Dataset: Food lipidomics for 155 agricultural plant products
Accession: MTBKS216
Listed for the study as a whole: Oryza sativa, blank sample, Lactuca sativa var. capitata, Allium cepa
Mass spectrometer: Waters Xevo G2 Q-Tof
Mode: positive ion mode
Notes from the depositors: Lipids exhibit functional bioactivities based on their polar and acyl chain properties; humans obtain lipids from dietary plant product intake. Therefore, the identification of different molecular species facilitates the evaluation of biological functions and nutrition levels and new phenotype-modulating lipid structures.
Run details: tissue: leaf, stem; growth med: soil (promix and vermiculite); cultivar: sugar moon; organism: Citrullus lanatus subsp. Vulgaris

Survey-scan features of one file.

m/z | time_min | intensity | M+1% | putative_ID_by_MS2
425.141 | 0.23 | 1.5e4 | - |
298.092 | 0.23 | 2.6e3 | - |
441.114 | 0.27 | 8.8e4 | 19 |
582.214 | 0.27 | 5.7e4 | 31 |
587.152 | 0.27 | 5.4e4 | 33 |
603.144 | 0.27 | 3.9e4 | 27 |
455.129 | 0.27 | 3.3e4 | - |
420.185 | 0.27 | 2.4e4 | 19 |
181.050 | 0.27 | 2.2e4 | - |
163.040 | 0.27 | 1.5e4 | - |
617.159 | 0.27 | 1.4e4 | 24 |
381.056 | 0.27 | 1.2e4 | - |
107.050 | 0.27 | 1.2e4 | 8 |
434.199 | 0.27 | 1.0e4 | - |
287.091 | 0.27 | 7.8e3 | 19 |
269.080 | 0.27 | 7.2e3 | - |
403.138 | 0.27 | 5.7e3 | 23 |
565.191 | 0.27 | 5.6e3 | - |
728.272 | 0.27 | 5.2e3 | - |
165.055 | 0.27 | 2.5e3 | - |
566.220 | 0.30 | 5.3e4 | 28 |
596.231 | 0.30 | 1.8e4 | 30 |
177.055 | 0.30 | 1.2e4 | 12 |
147.044 | 0.30 | 6.2e3 | - |
549.195 | 0.30 | 5.7e3 | - |
271.097 | 0.30 | 4.2e3 | 17 |
281.102 | 0.30 | 3.5e3 | - |
253.086 | 0.30 | 3.4e3 | - |
610.245 | 0.34 | 2.3e3 | 21 |
217.050 | 0.39 | 3.9e3 | - |
365.083 | 0.43 | 2.8e3 | 17 |
269.200 | 0.63 | 1.1e4 | 23 |
268.192 | 0.79 | 5.4e3 | - |
267.185 | 0.80 | 1.3e4 | - | C18H23N2+
452.320 | 1.02 | 5.6e3 | 29 |
309.119 | 1.30 | 4.7e3 | 19 |
279.160 | 1.30 | 1.9e3 | 26 |
149.024 | 1.32 | 4.6e3 | 11 |
316.285 | 1.32 | 5.3e3 | - |
518.323 | 1.34 | 2.4e3 | - |
318.299 | 1.51 | 7.7e3 | - |
319.302 | 1.54 | 1.8e3 | - |
409.271 | 1.54 | 2.8e3 | 21 |
520.337 | 1.63 | 6.4e3 | 34 |
1058.334 | 1.73 | 2.0e3 | 30 |
601.423 | 1.74 | 2.0e3 | - |
302.305 | 1.74 | 3.4e3 | 15 |
1058.579 | 1.74 | 1.8e3 | - |
618.431 | 1.74 | 1.7e3 | 59 |
618.425 | 1.77 | 1.7e3 | - |
601.418 | 1.80 | 2.2e3 | - |
274.158 | 1.81 | 2.2e3 | - |
504.322 | 1.83 | 1.5e4 | 32 |
487.296 | 1.83 | 6.6e3 | 34 |
546.366 | 1.83 | 3.9e3 | 38 |
545.353 | 1.83 | 3.8e3 | - |
518.340 | 1.84 | 2.4e3 | 54 |
532.354 | 1.84 | 2.1e3 | 39 |
742.470 | 1.85 | 4.8e3 | 52 |
747.424 | 1.85 | 2.5e3 | 39 |
228.232 | 1.85 | 2.4e3 | - |
545.346 | 1.87 | 2.2e3 | - |
741.470 | 1.88 | 2.3e3 | - |
745.402 | 1.89 | 2.7e3 | - |
758.466 | 1.90 | 5.2e3 | 49 |
763.419 | 1.90 | 2.0e3 | - |
740.456 | 1.91 | 7.2e3 | - |
745.412 | 1.91 | 2.9e3 | - |
741.454 | 1.92 | 2.4e3 | - |
496.338 | 1.94 | 7.0e3 | 31 |
454.290 | 1.95 | 2.4e3 | 31 |
1058.081 | 1.97 | 2.5e3 | - |
1058.582 | 1.97 | 8.0e3 | 17 |
1059.083 | 1.97 | 4.8e3 | - |
1058.331 | 1.98 | 5.6e3 | 124 |
393.277 | 2.00 | 2.3e3 | 36 |
353.268 | 2.01 | 4.9e3 | 24 |
1048.082 | 2.02 | 4.7e3 | 30 |
1047.831 | 2.02 | 4.1e3 | 107 |
1083.543 | 2.02 | 2.6e3 | 20 |
1047.582 | 2.02 | 2.0e3 | - |
375.263 | 2.02 | 3.6e3 | - |
274.159 | 2.02 | 1.8e3 | - |
1083.877 | 2.03 | 1.7e3 | - |
1048.581 | 2.03 | 3.0e3 | - |
1048.832 | 2.03 | 1.8e3 | - |
346.331 | 2.04 | 3.0e3 | - |
618.425 | 2.07 | 6.9e3 | - |
619.431 | 2.07 | 6.3e3 | 36 |
686.449 | 2.07 | 1.9e3 | - |
1054.585 | 2.10 | 2.7e4 | 18 |
1054.335 | 2.10 | 2.1e4 | 117 |
1055.087 | 2.10 | 1.6e4 | - |
1054.083 | 2.10 | 9.5e3 | - |
1057.849 | 2.13 | 1.7e3 | 122 |
771.512 | 2.16 | 2.2e3 | - |
840.545 | 2.17 | 6.1e3 | 40 |
856.540 | 2.18 | 1.1e4 | 52 |
383.314 | 2.18 | 4.2e3 | 22 |
861.493 | 2.18 | 2.1e3 | - |
845.502 | 2.18 | 1.9e3 | 50 |
838.531 | 2.18 | 1.8e3 | 50 |
566.380 | 2.19 | 1.9e5 | 31 |
629.260 | 2.19 | 3.9e3 | 50 |
628.252 | 2.19 | 2.0e3 | - |
619.446 | 2.23 | 1.7e3 | - |
617.416 | 2.28 | 2.5e3 | - |
315.252 | 2.30 | 4.0e4 | 20 |
301.236 | 2.30 | 2.8e3 | - |
259.191 | 2.32 | 2.2e3 | - |
726.479 | 2.36 | 7.1e3 | 43 |
731.433 | 2.36 | 3.9e3 | 44 |
646.455 | 2.36 | 3.4e3 | 52 |
1163.002 | 2.37 | 5.8e3 | 185 |
256.263 | 2.39 | 1.3e4 | 18 |
826.521 | 2.40 | 2.5e3 | 62 |
738.474 | 2.41 | 2.5e3 | - |
1152.666 | 2.42 | 1.9e3 | 41 |
784.470 | 2.45 | 2.3e3 | - |
1078.217 | 2.49 | 1.8e3 | - |
1078.542 | 2.49 | 1.7e3 | - |
824.552 | 2.54 | 3.7e3 | 54 |
1157.672 | 2.56 | 2.4e4 | 178 |
1159.008 | 2.56 | 2.1e4 | - |
1159.339 | 2.56 | 8.7e3 | - |
601.423 | 2.58 | 1.8e5 | 39 | C40H57O4+
600.416 | 2.58 | 8.6e4 | - |
583.413 | 2.58 | 5.2e4 | 45 |
565.403 | 2.58 | 1.9e4 | 48 |
181.123 | 2.58 | 5.9e3 | 11 |
617.420 | 2.58 | 2.6e3 | - |
599.411 | 2.61 | 6.1e3 | - |
820.546 | 2.63 | 7.1e3 | 46 |
829.536 | 2.63 | 1.9e3 | - |
840.549 | 2.64 | 3.2e3 | 61 |
786.489 | 2.64 | 2.7e3 | - |
828.537 | 2.64 | 1.8e3 | - |
419.781 | 2.66 | 1.9e3 | - |
282.221 | 2.68 | 2.0e4 | 20 |
1072.215 | 2.69 | 3.3e3 | 155 |
601.423 | 2.73 | 5.4e5 | 41 | C40H57O4+
583.414 | 2.73 | 3.8e4 | 49 |
986.607 | 2.73 | 1.1e4 | 59 |
491.352 | 2.73 | 3.6e3 | 24 |
991.561 | 2.73 | 1.8e3 | 69 |
970.610 | 2.75 | 3.0e3 | 51 |
599.409 | 2.78 | 5.8e3 | - |
804.534 | 2.78 | 2.4e3 | 56 |
284.294 | 2.80 | 2.3e4 | 18 |
762.492 | 2.80 | 8.5e3 | 40 |
810.525 | 2.80 | 1.9e3 | 46 |
428.789 | 2.82 | 2.6e3 | - |
419.781 | 2.82 | 1.7e3 | 45 |
822.561 | 2.85 | 1.1e4 | 44 |
420.796 | 2.85 | 2.0e3 | - |
567.419 | 2.87 | 1.9e3 | - |
433.796 | 2.88 | 1.1e4 | 54 |
441.795 | 2.88 | 5.9e3 | 61 |
432.789 | 2.88 | 3.8e3 | - |
420.787 | 2.88 | 3.1e3 | - |
184.072 | 2.88 | 2.4e3 | 8 |
433.285 | 2.88 | 2.2e3 | - |
848.579 | 2.90 | 3.7e4 | 56 |
420.767 | 2.90 | 2.7e3 | - |
970.608 | 2.90 | 2.5e3 | 51 |
806.536 | 2.93 | 2.2e4 | 66 |
412.775 | 2.93 | 4.1e3 | 42 |
824.551 | 2.98 | 7.7e4 | 53 |
773.520 | 2.98 | 2.1e4 | 49 |
611.467 | 2.98 | 1.7e4 | 44 |
812.542 | 2.98 | 4.1e3 | 48 |
814.519 | 2.98 | 2.7e3 | - |
755.514 | 2.98 | 1.9e3 | - |
798.546 | 2.98 | 1.7e3 | - |
811.502 | 3.01 | 2.4e3 | - |
794.526 | 3.01 | 2.3e3 | 41 |
600.416 | 3.04 | 4.7e4 | - |
601.423 | 3.05 | 8.1e4 | 39 | C40H57O4+
434.300 | 3.05 | 2.3e3 | - |
850.594 | 3.07 | 3.1e4 | 50 |
434.804 | 3.07 | 8.5e3 | 48 |
442.802 | 3.07 | 6.5e3 | 53 |
808.552 | 3.10 | 2.6e4 | 50 |
413.783 | 3.10 | 3.2e3 | 31 |
585.428 | 3.14 | 1.6e5 | 43 | C40H57O3+
567.418 | 3.14 | 8.2e4 | 44 | C40H55O2+
391.283 | 3.14 | 6.1e4 | 25 |
584.420 | 3.14 | 4.7e4 | - |
149.023 | 3.14 | 1.6e4 | - |
181.123 | 3.14 | 1.0e4 | 6 |
279.158 | 3.14 | 9.1e3 | - |
395.369 | 3.14 | 6.7e3 | - |
788.547 | 3.14 | 2.9e3 | - |
450.356 | 3.14 | 2.4e3 | - |
209.080 | 3.14 | 2.3e3 | - |
424.790 | 3.17 | 3.8e3 | 52 |
167.033 | 3.17 | 3.1e3 | 15 |
810.559 | 3.20 | 3.9e3 | - |
796.542 | 3.20 | 1.9e3 | - |
784.548 | 3.23 | 9.3e4 | 51 |
857.528 | 3.23 | 4.9e4 | - |
826.595 | 3.23 | 4.6e4 | 50 |
430.802 | 3.23 | 1.4e4 | 55 |
409.779 | 3.23 | 1.1e4 | 43 |
422.804 | 3.23 | 8.5e3 | 63 |
401.781 | 3.23 | 8.2e3 | 38 |
339.270 | 3.23 | 8.0e3 | 47 |
592.456 | 3.27 | 1.6e4 | - |
852.607 | 3.27 | 5.0e3 | 44 |
779.519 | 3.27 | 1.8e3 | - |
790.558 | 3.31 | 2.0e3 | 42 |
738.506 | 3.32 | 5.7e3 | - |
425.798 | 3.33 | 3.1e3 | 47 |
761.494 | 3.33 | 2.7e3 | 53 |
338.341 | 3.35 | 2.9e4 | 28 |
750.507 | 3.35 | 3.7e3 | - |
772.550 | 3.35 | 2.4e3 | - |
840.543 | 3.35 | 1.7e3 | 58 |
594.471 | 3.38 | 2.9e4 | 43 | C35H64NO6+
577.443 | 3.38 | 1.4e4 | - |
397.381 | 3.38 | 1.3e4 | - |
409.777 | 3.38 | 6.3e3 | - |
755.521 | 3.38 | 6.2e3 | - |
824.587 | 3.38 | 5.6e3 | - |
952.600 | 3.38 | 4.2e3 | - |
809.546 | 3.38 | 3.0e3 | - |
587.438 | 3.38 | 2.3e3 | - |
756.542 | 3.38 | 2.2e3 | - |
551.423 | 3.47 | 5.6e5 | 42 |
568.425 | 3.47 | 7.6e4 | - |
569.431 | 3.47 | 7.4e4 | 32 |
953.564 | 3.47 | 1.7e4 | - |
459.361 | 3.47 | 7.6e3 | - |
193.159 | 3.47 | 3.4e3 | - |
549.406 | 3.47 | 3.0e3 | - |
419.314 | 3.47 | 3.0e3 | - |
307.242 | 3.47 | 2.8e3 | - |
413.798 | 3.47 | 2.6e3 | - |
219.174 | 3.47 | 1.8e3 | - |
834.536 | 3.50 | 1.9e5 | - |
724.490 | 3.50 | 3.8e4 | - |
765.531 | 3.50 | 2.9e4 | - |
806.547 | 3.50 | 5.1e3 | - |
786.540 | 3.50 | 3.8e3 | - |
740.523 | 3.50 | 3.3e3 | - |
855.633 | 3.50 | 1.8e3 | - |
957.620 | 3.54 | 6.7e4 | - |
613.481 | 3.54 | 5.4e4 | - |
833.515 | 3.54 | 1.7e4 | - |
812.582 | 3.54 | 6.3e3 | 55 |
335.256 | 3.54 | 4.1e3 | - |
757.529 | 3.54 | 3.6e3 | - |
595.458 | 3.54 | 2.3e3 | - |
862.561 | 3.58 | 3.7e3 | - |
778.536 | 3.61 | 1.1e6 | 47 | PC 36:6, C44H76NO8P [M+H]+
930.613 | 3.61 | 9.8e4 | - |
781.547 | 3.61 | 2.7e4 | 20 |
1523.030 | 3.61 | 1.2e4 | - |
810.542 | 3.61 | 5.4e3 | - |
1558.082 | 3.61 | 4.1e3 | - |
762.525 | 3.65 | 7.2e4 | 44 | PG 34:3, C40H73O10P [M+NH4]+
573.486 | 3.65 | 4.1e4 | 38 |
737.493 | 3.65 | 3.9e4 | - |
745.499 | 3.65 | 3.3e4 | - |
747.506 | 3.65 | 4.0e3 | - |
766.542 | 3.68 | 5.2e4 | - |
726.505 | 3.68 | 4.3e4 | - | PC 32:4, C40H72NO8P [M+H]+
836.549 | 3.68 | 3.7e4 | - |
728.518 | 3.68 | 1.8e4 | 37 |
790.546 | 3.68 | 6.3e3 | - |
848.560 | 3.68 | 3.7e3 | - |
808.570 | 3.68 | 2.5e3 | - |
788.543 | 3.68 | 1.7e3 | - |
956.630 | 3.72 | 1.5e5 | - |
551.423 | 3.72 | 8.1e4 | 44 |
754.537 | 3.72 | 5.9e4 | 45 |
852.560 | 3.72 | 3.6e4 | - |
568.426 | 3.72 | 2.8e4 | 56 |
835.535 | 3.72 | 2.7e4 | - |
700.489 | 3.72 | 1.1e4 | - |
576.503 | 3.72 | 9.8e3 | - |
807.578 | 3.72 | 2.2e3 | - |
424.789 | 3.72 | 2.0e3 | - |
575.497 | 3.75 | 8.2e3 | - |
451.356 | 3.75 | 3.5e3 | - |
848.579 | 3.75 | 2.4e3 | - |
792.561 | 3.80 | 3.3e6 | 53 |
613.481 | 3.80 | 3.4e5 | 42 | C39H64O5 [M+H]+
775.536 | 3.80 | 3.7e4 | - |
335.258 | 3.80 | 3.0e4 | 23 |
833.589 | 3.80 | 2.3e4 | 58 |
757.526 | 3.80 | 1.3e4 | - |
337.274 | 3.80 | 6.6e3 | - |
552.497 | 3.80 | 6.1e3 | - |
597.479 | 3.80 | 2.3e3 | - |
780.552 | 3.83 | 5.3e5 | 48 | C44H78NO8P [M+H]+
702.506 | 3.83 | 4.7e4 | 37 |
812.555 | 3.83 | 2.4e4 | - |
1513.045 | 3.83 | 2.4e4 | - |
1465.029 | 3.83 | 2.2e4 | 98 |
1477.036 | 3.83 | 1.8e4 | 85 |
783.562 | 3.83 | 1.5e4 | - |
784.560 | 3.83 | 1.3e4 | 38 |
743.538 | 3.83 | 5.6e3 | - |
861.550 | 3.83 | 4.0e3 | - |
686.480 | 3.83 | 2.9e3 | - |
1516.098 | 3.83 | 1.7e3 | - |
932.630 | 3.87 | 8.4e5 | 51 |
549.486 | 3.87 | 8.1e4 | 38 |
739.525 | 3.87 | 4.9e4 | - |
721.501 | 3.87 | 4.7e4 | 44 |
730.536 | 3.87 | 1.2e4 | - |
753.551 | 3.87 | 1.1e4 | - |
1501.048 | 3.87 | 8.9e3 | 89 |
599.499 | 3.87 | 3.5e3 | - |
711.498 | 3.87 | 2.4e3 | - |
768.561 | 3.90 | 2.5e5 | 49 |
589.482 | 3.90 | 3.3e4 | - |
429.372 | 3.90 | 2.3e4 | 27 |
839.575 | 3.90 | 1.3e4 | - |
699.554 | 3.90 | 8.9e3 | - |
806.569 | 3.90 | 5.6e3 | - |
1520.084 | 3.90 | 4.6e3 | - |
1489.057 | 3.90 | 4.0e3 | - |
1528.067 | 3.90 | 1.7e3 | - |
764.543 | 3.94 | 1.1e5 | 44 | PG 34:2, C40H75O10P [M+NH4]+
575.502 | 3.94 | 7.6e4 | 43 |
747.517 | 3.94 | 5.8e4 | 42 |
958.645 | 3.94 | 4.8e4 | - |
1503.066 | 3.94 | 4.4e4 | 90 |
1479.066 | 3.94 | 3.0e4 | 80 |
1441.030 | 3.94 | 8.3e3 | - |
553.505 | 3.94 | 6.2e3 | 27 |
1494.048 | 3.94 | 5.2e3 | 76 |
757.386 | 3.94 | 3.7e3 | - |
1537.103 | 3.94 | 2.5e3 | - |
877.660 | 3.94 | 1.9e3 | - |
756.553 | 3.97 | 1.7e6 | 45 | PC 34:3, C42H78NO8P [M+H]+
551.502 | 3.97 | 7.1e4 | - |
1470.059 | 3.97 | 4.7e4 | - |
723.516 | 3.97 | 3.6e4 | 42 |
1428.010 | 3.97 | 3.5e4 | 7 |
1539.122 | 3.97 | 1.6e4 | 55 |
1514.109 | 3.97 | 1.5e4 | 35 |
814.607 | 3.97 | 4.3e3 | - |
617.505 | 3.97 | 2.8e3 | - |
782.568 | 4.02 | 7.8e5 | 47 |
714.506 | 4.02 | 4.4e5 | 44 | PE 34:3, C39H72NO8P [M+H]+
794.577 | 4.02 | 3.1e5 | 50 |
766.558 | 4.02 | 7.2e4 | - |
577.518 | 4.02 | 5.9e4 | 41 |
749.533 | 4.02 | 3.7e4 | 43 |
1497.074 | 4.02 | 1.8e4 | 59 |
1463.029 | 4.02 | 1.5e4 | - |
744.552 | 4.02 | 1.3e4 | 44 |
1491.054 | 4.02 | 1.2e4 | - |
1455.028 | 4.02 | 9.8e3 | - |
1506.084 | 4.02 | 8.5e3 | - |
1532.098 | 4.02 | 7.1e3 | 102 |
1493.065 | 4.02 | 5.7e3 | - |
777.557 | 4.02 | 3.8e3 | - |
1517.079 | 4.02 | 3.5e3 | 93 |
1559.117 | 4.02 | 3.3e3 | - |
1566.139 | 4.02 | 2.2e3 | - |
1561.109 | 4.02 | 2.2e3 | - |
740.523 | 4.05 | 1.1e5 | - | PE 36:4, C41H74NO8P [M+H]+
704.522 | 4.05 | 4.2e4 | 40 |
1469.062 | 4.05 | 1.7e4 | - |
1443.048 | 4.05 | 1.3e4 | 89 |
687.495 | 4.05 | 8.5e3 | 12 |
880.588 | 4.05 | 5.9e3 | - |
1522.091 | 4.05 | 4.2e3 | - |
786.575 | 4.05 | 3.5e3 | - |
688.496 | 4.05 | 3.3e3 | - |
840.622 | 4.05 | 3.3e3 | - |
1523.073 | 4.05 | 2.7e3 | - |
935.650 | 4.09 | 4.7e4 | - |
732.553 | 4.09 | 3.9e4 | 39 |
678.509 | 4.09 | 6.8e3 | - |
691.505 | 4.12 | 2.0e3 | - |
903.556 | 4.12 | 1.9e3 | 57 |
770.575 | 4.16 | 4.0e5 | 48 |
591.497 | 4.16 | 5.6e4 | - |
808.586 | 4.16 | 2.0e4 | 47 |
730.536 | 4.16 | 1.6e4 | 40 |
1523.122 | 4.16 | 9.6e3 | - |
1511.115 | 4.16 | 9.0e3 | - |
313.273 | 4.16 | 6.6e3 | - |
1445.060 | 4.16 | 6.6e3 | 83 |
753.551 | 4.16 | 6.3e3 | - |
573.486 | 4.16 | 5.8e3 | - |
754.550 | 4.16 | 5.3e3 | - |
812.604 | 4.16 | 4.6e3 | - |
1515.127 | 4.16 | 4.0e3 | - |
603.534 | 4.16 | 3.3e3 | - |
811.599 | 4.16 | 3.2e3 | - |
914.675 | 4.16 | 2.8e3 | - |
601.515 | 4.16 | 2.6e3 | - |
758.566 | 4.19 | 1.6e6 | 45 |
1474.083 | 4.19 | 4.6e4 | - |
